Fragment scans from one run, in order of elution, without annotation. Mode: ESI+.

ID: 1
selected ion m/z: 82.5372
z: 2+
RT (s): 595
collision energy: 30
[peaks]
62.024 = 622,
71.029 = 9999,
71.530 = 1003,
80.034 = 2096,
100.024 = 724

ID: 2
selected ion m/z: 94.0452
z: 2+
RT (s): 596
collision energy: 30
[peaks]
62.024 = 309,
71.029 = 9999,
71.530 = 1116,
80.034 = 1938,
80.535 = 323

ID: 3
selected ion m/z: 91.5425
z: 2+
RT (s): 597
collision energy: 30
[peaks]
50.109 = 8964,
52.949 = 8383,
69.336 = 8471,
74.105 = 9960,
81.684 = 9999

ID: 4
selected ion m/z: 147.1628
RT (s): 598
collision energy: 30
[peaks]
58.065 = 451,
59.069 = 478,
72.081 = 9999,
73.084 = 9721,
75.092 = 404,
113.116 = 4587,
130.142 = 2088

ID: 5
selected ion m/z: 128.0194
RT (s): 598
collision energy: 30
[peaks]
74.009 = 8280,
85.035 = 9999

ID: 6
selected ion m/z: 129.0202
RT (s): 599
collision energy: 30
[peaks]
58.065 = 1344,
72.081 = 688,
84.081 = 2854,
112.112 = 9999

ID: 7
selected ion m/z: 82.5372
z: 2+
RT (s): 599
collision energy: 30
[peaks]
71.029 = 9999,
71.530 = 1059,
80.034 = 2607,
100.024 = 660

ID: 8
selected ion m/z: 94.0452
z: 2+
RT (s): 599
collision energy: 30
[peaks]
71.029 = 9999,
71.073 = 758,
71.530 = 1161,
80.035 = 2423

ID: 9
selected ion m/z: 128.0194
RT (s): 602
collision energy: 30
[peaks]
53.559 = 9999,
66.500 = 9743,
71.757 = 9643,
82.066 = 9131,
100.076 = 8717

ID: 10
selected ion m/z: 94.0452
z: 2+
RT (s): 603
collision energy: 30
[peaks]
51.869 = 957,
64.655 = 867,
67.054 = 802,
67.863 = 951,
71.029 = 9999,
79.291 = 970,
80.034 = 1394,
84.028 = 986,
84.161 = 785,
113.253 = 909,
169.772 = 878

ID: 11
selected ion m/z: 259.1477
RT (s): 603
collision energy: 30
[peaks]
55.521 = 1747,
105.575 = 1802,
122.647 = 1817,
190.989 = 1805,
217.536 = 9652,
235.974 = 9999

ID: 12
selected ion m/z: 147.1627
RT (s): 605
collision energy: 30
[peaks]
72.081 = 9145,
73.084 = 9999,
75.092 = 458,
113.116 = 3813,
130.142 = 2043

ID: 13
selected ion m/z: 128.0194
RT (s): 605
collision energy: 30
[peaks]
82.065 = 9999,
100.076 = 8121,
110.061 = 7085

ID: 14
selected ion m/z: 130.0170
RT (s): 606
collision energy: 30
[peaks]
84.045 = 9999,
84.081 = 368,
85.084 = 629,
113.116 = 3100

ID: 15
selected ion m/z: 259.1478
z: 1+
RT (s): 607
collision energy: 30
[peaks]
56.621 = 2861,
56.831 = 2168,
68.777 = 2480,
73.520 = 2381,
94.152 = 2431,
97.470 = 2489,
120.402 = 2693,
162.660 = 2646,
217.536 = 9999,
235.974 = 5883

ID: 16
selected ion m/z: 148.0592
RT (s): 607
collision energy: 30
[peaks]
73.084 = 9999,
79.506 = 4182,
82.065 = 4780,
88.691 = 4077,
143.235 = 4257

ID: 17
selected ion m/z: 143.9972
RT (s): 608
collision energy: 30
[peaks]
51.178 = 2020,
75.351 = 2311,
84.960 = 9999,
115.322 = 2300,
140.818 = 2268

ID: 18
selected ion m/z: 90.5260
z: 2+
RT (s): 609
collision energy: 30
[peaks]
56.965 = 9999,
67.510 = 2003,
72.081 = 1510,
76.515 = 2001,
87.866 = 1185,
100.437 = 1169,
148.439 = 1273,
172.159 = 1161

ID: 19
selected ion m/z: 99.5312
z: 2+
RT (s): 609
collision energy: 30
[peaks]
58.029 = 9999,
69.034 = 5098,
82.065 = 1792

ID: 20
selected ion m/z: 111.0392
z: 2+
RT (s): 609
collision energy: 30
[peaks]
58.162 = 5202,
61.171 = 5166,
68.049 = 5988,
69.983 = 6249,
87.599 = 5489,
87.841 = 5538,
87.994 = 6549,
101.025 = 8166,
106.004 = 9999,
124.851 = 5078,
171.898 = 5420

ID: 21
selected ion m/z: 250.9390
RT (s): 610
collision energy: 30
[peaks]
75.937 = 7924,
77.012 = 8588,
82.246 = 9999,
84.469 = 8178,
107.831 = 9472,
147.412 = 8583,
192.363 = 8344

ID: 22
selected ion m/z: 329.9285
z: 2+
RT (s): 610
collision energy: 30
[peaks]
53.076 = 395,
74.392 = 404,
84.960 = 770,
85.072 = 394,
113.760 = 395,
158.927 = 536,
166.770 = 389,
176.938 = 364,
186.923 = 637,
195.232 = 382,
204.933 = 626,
214.901 = 1056,
214.920 = 703,
214.969 = 393,
222.944 = 499,
232.928 = 9999,
233.931 = 883,
250.939 = 8964,
251.943 = 1322,
272.661 = 352,
273.471 = 348,
304.202 = 479,
375.075 = 399,
436.283 = 353,
514.293 = 366,
529.884 = 383,
613.436 = 350,
657.055 = 387

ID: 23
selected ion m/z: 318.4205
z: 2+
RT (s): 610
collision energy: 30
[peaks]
54.627 = 471,
56.690 = 446,
64.218 = 483,
84.864 = 440,
84.870 = 478,
84.960 = 544,
108.899 = 491,
134.593 = 640,
178.933 = 632,
188.918 = 3471,
195.887 = 490,
206.929 = 9423,
217.473 = 550,
224.940 = 9999,
232.929 = 1236,
250.939 = 597,
284.921 = 539,
336.888 = 2280,
352.605 = 495,
354.898 = 2005,
384.815 = 512,
387.661 = 545,
430.404 = 523,
471.862 = 676

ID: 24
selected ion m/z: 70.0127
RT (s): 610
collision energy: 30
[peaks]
56.965 = 9999,
58.505 = 825,
67.510 = 3547

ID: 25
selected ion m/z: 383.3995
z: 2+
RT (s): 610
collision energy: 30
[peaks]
56.429 = 2917,
97.028 = 3652,
220.386 = 4777,
232.928 = 9999,
250.939 = 4462,
263.337 = 3733,
308.100 = 2956,
495.204 = 2751

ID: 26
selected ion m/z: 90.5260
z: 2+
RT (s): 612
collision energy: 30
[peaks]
56.965 = 9999,
57.193 = 1321,
64.126 = 1167,
67.510 = 1438,
76.515 = 1631,
87.497 = 1432,
156.311 = 1363

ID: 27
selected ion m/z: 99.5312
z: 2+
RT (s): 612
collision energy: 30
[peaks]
58.029 = 9999,
69.034 = 5389,
82.065 = 1219

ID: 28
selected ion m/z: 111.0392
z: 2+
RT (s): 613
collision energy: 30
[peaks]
57.101 = 2808,
68.860 = 2531,
79.470 = 2389,
87.994 = 4812,
101.025 = 3212,
106.004 = 9999,
124.015 = 2658

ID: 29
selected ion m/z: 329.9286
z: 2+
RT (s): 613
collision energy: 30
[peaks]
84.960 = 1037,
176.938 = 319,
186.923 = 861,
204.933 = 918,
213.085 = 2340,
214.919 = 978,
232.929 = 8139,
233.932 = 1168,
250.939 = 9999,
251.943 = 1575

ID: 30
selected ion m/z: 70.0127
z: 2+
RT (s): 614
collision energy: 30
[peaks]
56.965 = 9999,
58.505 = 715,
67.510 = 3557,
76.515 = 1847

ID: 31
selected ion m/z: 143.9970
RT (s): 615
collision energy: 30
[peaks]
51.319 = 8739,
57.261 = 8666,
58.221 = 9838,
71.530 = 9789,
76.089 = 8188,
106.346 = 9584,
136.035 = 9999

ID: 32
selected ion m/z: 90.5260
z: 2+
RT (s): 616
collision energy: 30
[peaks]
56.053 = 1656,
56.965 = 9999,
67.510 = 2068,
68.044 = 1683,
72.081 = 3117,
76.515 = 3008,
102.249 = 1638,
171.727 = 1691

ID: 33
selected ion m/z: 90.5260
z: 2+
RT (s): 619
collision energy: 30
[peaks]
56.965 = 9193,
58.699 = 1476,
63.524 = 1726,
67.510 = 2030,
68.460 = 1525,
72.081 = 9999,
74.411 = 1764,
76.515 = 3215,
87.502 = 1538,
92.740 = 1479,
99.001 = 1682,
140.908 = 1601,
174.021 = 1539,
178.674 = 1753

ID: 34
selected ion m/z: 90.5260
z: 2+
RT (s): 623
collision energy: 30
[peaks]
51.239 = 1012,
56.965 = 5029,
67.510 = 965,
68.046 = 964,
72.081 = 9999,
86.755 = 947,
96.496 = 1102

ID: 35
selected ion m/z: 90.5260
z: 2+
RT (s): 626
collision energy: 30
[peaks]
56.965 = 1007,
72.081 = 9999,
132.997 = 1300

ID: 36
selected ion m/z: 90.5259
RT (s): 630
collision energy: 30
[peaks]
70.065 = 1584,
72.081 = 9999,
74.056 = 1343

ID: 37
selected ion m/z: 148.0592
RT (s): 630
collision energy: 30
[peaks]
55.055 = 9999,
69.984 = 5488,
73.084 = 8827,
103.037 = 7836,
148.059 = 8285

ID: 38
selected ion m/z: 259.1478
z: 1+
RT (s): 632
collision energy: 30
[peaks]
56.945 = 4919,
72.963 = 5502,
84.960 = 9999,
242.983 = 5659

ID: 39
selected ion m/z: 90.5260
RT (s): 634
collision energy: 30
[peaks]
72.081 = 9999

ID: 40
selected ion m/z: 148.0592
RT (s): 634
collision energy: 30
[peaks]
55.055 = 6044,
63.007 = 7475,
71.947 = 5693,
82.065 = 6523,
148.060 = 9999

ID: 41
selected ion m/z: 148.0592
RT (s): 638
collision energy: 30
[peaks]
68.959 = 7392,
73.084 = 9779,
148.059 = 9999

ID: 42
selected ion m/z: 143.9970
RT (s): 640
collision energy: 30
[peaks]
84.959 = 9999,
101.904 = 8461

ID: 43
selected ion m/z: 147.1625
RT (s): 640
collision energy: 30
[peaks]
59.069 = 611,
65.006 = 443,
72.081 = 9179,
73.084 = 9999,
113.116 = 4484,
123.965 = 451,
130.142 = 2510,
140.101 = 403

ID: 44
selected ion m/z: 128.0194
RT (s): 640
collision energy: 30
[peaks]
50.838 = 1546,
57.477 = 1557,
82.065 = 9999,
100.075 = 2249

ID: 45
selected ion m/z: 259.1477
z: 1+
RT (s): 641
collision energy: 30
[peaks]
53.401 = 5483,
60.107 = 4179,
63.280 = 4687,
68.668 = 4467,
84.959 = 7031,
91.973 = 4113,
108.331 = 4880,
187.661 = 4853,
220.481 = 9999

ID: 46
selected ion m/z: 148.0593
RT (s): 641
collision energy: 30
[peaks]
55.054 = 7613,
63.007 = 9823,
148.059 = 9999

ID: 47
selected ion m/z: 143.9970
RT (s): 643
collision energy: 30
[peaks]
84.960 = 5717,
88.076 = 4711,
98.060 = 9999

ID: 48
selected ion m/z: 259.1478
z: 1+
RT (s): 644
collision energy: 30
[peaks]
65.306 = 5952,
84.960 = 9999,
166.783 = 6318,
218.672 = 9394,
218.693 = 8207,
255.837 = 6674

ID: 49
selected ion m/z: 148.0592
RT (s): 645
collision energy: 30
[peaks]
55.055 = 6054,
77.031 = 5585,
84.007 = 4709,
98.060 = 4890,
103.038 = 5478,
134.959 = 6103,
148.060 = 9999

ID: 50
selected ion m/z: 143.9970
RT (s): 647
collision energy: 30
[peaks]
86.244 = 7157,
97.549 = 6249,
98.060 = 9999,
133.947 = 6625

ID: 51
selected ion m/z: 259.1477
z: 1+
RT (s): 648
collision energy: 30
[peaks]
56.175 = 4978,
80.145 = 5292,
84.739 = 4660,
85.120 = 4274,
91.690 = 5829,
100.907 = 4516,
104.000 = 4685,
110.230 = 5356,
111.327 = 4968,
117.518 = 5893,
127.584 = 4802,
172.235 = 5258,
220.478 = 9999

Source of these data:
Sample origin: Arabidopsis thaliana
Mass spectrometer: Thermo Q Exactive HF hybrid Orbitrap
Material: plant tissue
Method: HILIC amide, positive mode
Data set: Arabidopsis Nit1 knockout metabolomics
Repository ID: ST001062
